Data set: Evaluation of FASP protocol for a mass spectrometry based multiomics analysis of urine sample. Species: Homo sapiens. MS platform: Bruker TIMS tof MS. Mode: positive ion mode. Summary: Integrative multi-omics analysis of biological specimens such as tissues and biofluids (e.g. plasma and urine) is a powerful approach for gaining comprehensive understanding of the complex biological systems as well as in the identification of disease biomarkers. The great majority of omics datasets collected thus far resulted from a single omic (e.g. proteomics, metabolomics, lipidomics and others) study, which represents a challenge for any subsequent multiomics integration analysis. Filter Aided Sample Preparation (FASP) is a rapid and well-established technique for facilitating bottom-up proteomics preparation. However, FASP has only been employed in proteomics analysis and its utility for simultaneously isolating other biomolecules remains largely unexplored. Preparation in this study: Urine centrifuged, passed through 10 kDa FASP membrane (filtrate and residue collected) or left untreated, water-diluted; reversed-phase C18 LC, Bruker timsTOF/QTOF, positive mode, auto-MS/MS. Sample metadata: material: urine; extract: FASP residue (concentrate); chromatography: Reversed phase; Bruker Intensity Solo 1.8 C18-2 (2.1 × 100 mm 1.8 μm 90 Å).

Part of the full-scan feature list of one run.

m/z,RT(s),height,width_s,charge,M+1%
300.0544,290,4.3e3,8,-,-
816.1205,290,4.0e3,4,-,-
652.8972,290,4.0e3,4,-,-
517.7363,290,3.9e3,4,-,-
652.6967,290,3.1e3,4,-,-
815.8687,290,3.1e3,5,2,82
590.0257,290,2.9e3,4,-,-
589.7758,290,2.5e3,4,2,63
691.3039,290,2.5e3,4,3,97
341.0807,290,2.3e3,4,-,-
900.3849,290,2.2e3,4,2,83
484.1620,291,1.0e4,5,1,24
204.0850,291,8.0e3,11,-,-
361.1687,291,7.9e3,6,1,20
304.0995,291,7.6e3,7,1,15
803.6057,291,6.9e3,4,2,71
322.1040,291,6.6e3,7,1,17
803.3542,291,5.0e3,4,2,126
318.1526,291,4.9e3,5,-,-
643.6881,291,4.9e3,5,-,-
434.1373,291,4.6e3,5,-,-
283.1381,291,4.2e3,4,-,-
521.2422,291,3.8e3,5,-,-
653.0984,291,2.8e3,5,-,-
732.8266,291,2.7e3,5,2,67
293.1113,291,2.6e3,8,-,-
361.1362,291,2.6e3,4,-,-
586.4637,291,2.5e3,4,-,-
287.1214,291,2.3e3,6,-,-
657.6936,291,2.2e3,4,-,-
657.0930,291,2.2e3,5,-,-
451.1159,291,7.3e3,6,1,25
166.0708,291,5.4e3,4,-,-
132.0643,291,5.0e3,11,-,-
654.2897,291,4.0e3,4,-,-
654.6905,291,4.0e3,4,-,-
657.2924,291,3.6e3,4,-,-
300.0733,291,3.0e3,4,-,-
271.0734,291,3.0e3,4,-,-
657.4939,291,2.9e3,3,-,-
747.0818,291,2.5e3,4,-,-
267.1682,291,2.3e3,5,-,-
182.1273,292,9.2e3,5,1,12
245.0936,292,9.0e3,5,1,19
817.8611,292,5.6e3,5,2,62
654.4905,292,5.3e3,4,-,-
194.1019,292,3.0e3,4,-,-
817.6110,292,2.9e3,5,2,134
632.2887,292,2.8e3,5,-,-
654.8908,292,2.8e3,4,-,-
352.6975,292,2.4e3,4,-,-
300.1407,292,2.3e3,5,-,-
668.6972,292,2.2e3,4,-,-
575.1895,293,8.0e3,5,1,30
204.0641,293,3.4e3,5,-,-
86.0958,293,1.1e4,6,-,-
285.1534,293,8.8e3,5,1,24
821.2842,293,8.2e3,4,2,87
282.1424,293,7.4e3,5,-,-
210.0740,293,5.6e3,4,-,-
403.2267,293,4.0e3,5,-,-
256.1746,293,3.8e3,4,-,-
599.2741,293,2.6e3,5,-,-
538.1228,294,1.1e4,5,1,25
649.7913,294,7.2e3,3,2,75
737.9812,294,5.8e3,3,3,93
343.1474,294,3.6e3,5,-,-
397.1794,294,3.5e3,5,1,33
346.0520,294,2.7e3,6,-,-
221.0901,294,2.4e3,6,-,-
156.1369,294,2.3e3,5,-,-
122.0227,294,8.5e3,5,-,-
200.0898,294,5.5e3,6,-,-
1141.9881,294,5.1e3,4,2,104
549.1632,294,5.1e3,5,1,31
172.0954,294,4.9e3,6,-,-
1106.4691,294,4.2e3,4,2,129
226.1419,294,4.1e3,5,-,-
293.0720,294,3.5e3,4,-,-
328.1839,294,3.2e3,5,-,-
380.1445,294,2.8e3,5,-,-
215.1374,294,2.6e3,8,-,-
144.1006,294,2.5e3,6,-,-
133.0483,294,2.5e3,5,-,-
339.6757,294,2.2e3,3,2,50
359.0804,295,1.0e4,5,1,14
761.6598,295,7.1e3,4,3,102
513.1280,295,4.0e3,5,1,33
383.1895,295,3.7e3,6,-,-
88.0387,295,3.7e3,8,-,-
144.0643,295,3.1e3,6,-,-
799.6064,295,2.8e3,4,2,60
339.1748,295,2.6e3,3,-,-
218.1002,295,2.5e3,6,-,-
525.1286,295,2.2e3,4,-,-
270.1069,295,2.2e3,4,-,-
639.8869,296,6.9e3,4,-,-
640.0876,296,6.8e3,4,-,-
639.6867,296,4.9e3,4,-,-
302.1577,296,4.7e3,5,-,-
645.6307,296,3.6e3,6,3,88
242.0435,296,3.2e3,7,-,-
42.0337,296,3.1e3,8,-,-
640.4892,296,2.7e3,4,-,-
455.6776,296,2.2e3,4,-,-
273.1420,296,2.2e3,5,-,-
606.9002,296,8.4e3,4,3,75
513.7374,296,4.7e3,6,-,-
55.0288,296,4.3e3,4,-,-
640.2884,296,4.1e3,4,-,-
150.0284,296,3.8e3,5,-,-
380.1092,296,3.5e3,8,-,-
565.2665,296,2.6e3,5,1,33
447.1206,296,2.5e3,4,1,25
341.0705,296,2.5e3,5,-,-
744.6600,296,2.1e3,4,3,86
361.1003,297,3.6e3,4,1,35
610.2780,297,3.4e3,8,-,-
206.0798,297,3.3e3,5,-,-
67.0286,297,3.0e3,5,-,-
254.1000,297,2.2e3,6,-,-
253.1164,297,2.2e3,7,-,-
515.1448,297,2.2e3,3,-,-
333.1025,297,1.1e4,3,1,15
223.1036,297,1.0e4,5,1,12
436.1821,297,9.2e3,5,1,21
349.0976,297,8.8e3,4,-,-
183.1113,297,3.7e3,6,-,-
224.0900,297,3.1e3,5,-,-
433.1415,297,2.9e3,4,-,-
339.1160,297,2.9e3,5,-,-
69.0442,297,2.8e3,6,-,-
643.7900,297,2.1e3,3,2,48
316.1474,297,2.1e3,9,-,-
334.1579,298,6.5e3,6,-,-
262.1626,298,6.1e3,6,1,14
342.1628,298,4.4e3,6,1,26
69.0078,298,3.4e3,6,-,-
269.1479,298,3.1e3,5,-,-
531.1395,298,2.4e3,4,-,-
205.0315,298,2.2e3,5,-,-
262.1259,298,2.2e3,5,-,-
130.0487,298,5.1e3,9,-,-
626.6235,298,4.9e3,5,3,99
220.0621,298,4.2e3,7,-,-
304.1477,298,3.0e3,8,1,22
470.4704,298,2.3e3,6,-,-
357.1264,299,9.8e3,4,1,18
365.0923,299,9.2e3,4,1,16
267.1319,299,4.5e3,4,-,-
155.0548,299,3.9e3,5,-,-
289.1735,299,3.5e3,5,-,-
252.0874,299,3.4e3,6,-,-
485.2342,299,2.5e3,5,-,-
316.1298,299,2.5e3,6,-,-
84.0438,299,2.2e3,10,-,-
375.2207,300,1.0e4,5,1,20
468.1913,300,7.2e3,4,-,-
420.1465,300,5.0e3,5,-,-
421.2023,300,3.0e3,5,2,56
636.6880,300,3.0e3,3,-,-
299.1578,300,2.7e3,5,-,-
432.2416,300,2.5e3,5,-,-
281.1474,300,6.5e3,5,1,26
329.1686,300,6.2e3,5,1,24
674.8005,300,5.6e3,5,2,101
729.6577,300,5.4e3,4,3,110
184.0954,300,4.5e3,6,-,-
618.7782,300,4.4e3,5,2,76
867.3815,300,3.3e3,5,2,92
599.2730,300,2.7e3,5,1,36
283.1270,300,2.7e3,9,-,-
313.1729,300,2.5e3,8,-,-
255.1428,300,2.5e3,5,-,-
470.2205,300,2.3e3,6,-,-
785.0079,300,2.1e3,2,3,139
230.1005,301,1.2e4,6,1,11
675.0513,301,7.5e3,4,-,-
300.1405,301,6.9e3,5,2,37
269.1108,301,6.2e3,4,1,14
239.0984,301,5.4e3,6,-,-
389.1269,301,3.5e3,5,1,20
675.5524,301,2.7e3,5,-,-
376.0889,301,5.9e3,5,1,23
686.3123,301,3.6e3,4,3,76
1085.9862,301,3.4e3,3,2,119
301.1379,301,2.7e3,8,-,-
765.0083,302,5.9e3,4,3,95
440.2104,302,2.9e3,6,1,32
480.4452,302,2.9e3,3,-,-
567.3089,303,5.8e3,7,1,31
303.1890,303,4.0e3,5,-,-
639.9230,303,3.3e3,4,3,92
112.0747,303,3.0e3,6,-,-
366.1314,303,2.9e3,8,-,-
480.1934,303,2.5e3,5,2,71
197.0425,303,2.5e3,5,-,-
247.0729,303,2.1e3,7,-,-
741.3296,303,7.3e3,5,3,122
209.1267,303,7.1e3,5,1,17
